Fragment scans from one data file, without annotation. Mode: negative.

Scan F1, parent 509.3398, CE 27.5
```text
61.9883, 16
152.9961, 13
221.0319, 12
251.1858, 12
281.2482, 58
473.3198, 20
509.3406, 999
```

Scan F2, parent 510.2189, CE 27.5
```text
61.9883, 999
```

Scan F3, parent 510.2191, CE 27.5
```text
59.0137, 21
61.9883, 999
```

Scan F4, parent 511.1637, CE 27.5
```text
59.0136, 29
71.0137, 23
120.9965, 999
287.1039, 56
511.1650, 49
```

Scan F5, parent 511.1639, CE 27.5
```text
59.0138, 29
61.9883, 42
96.9601, 25
120.9965, 999
151.0035, 27
169.0142, 22
475.2547, 33
```

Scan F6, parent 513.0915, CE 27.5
```text
79.9574, 25
96.9601, 999
```

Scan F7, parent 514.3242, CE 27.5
```text
61.9883, 999
```

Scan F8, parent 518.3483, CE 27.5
```text
61.9883, 999
```

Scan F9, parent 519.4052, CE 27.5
```text
59.0138, 999
69.7155, 24
```

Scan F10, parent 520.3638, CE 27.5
```text
61.9883, 999
69.9341, 24
```

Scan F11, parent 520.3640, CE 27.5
```text
61.9883, 999
```

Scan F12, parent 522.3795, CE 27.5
```text
61.9883, 999
```

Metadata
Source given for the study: Camellia sinensis
Acquired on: Q Exactive
Data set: Reference metabolome of Camellia sinensis, several tissues, redundant spectra removed
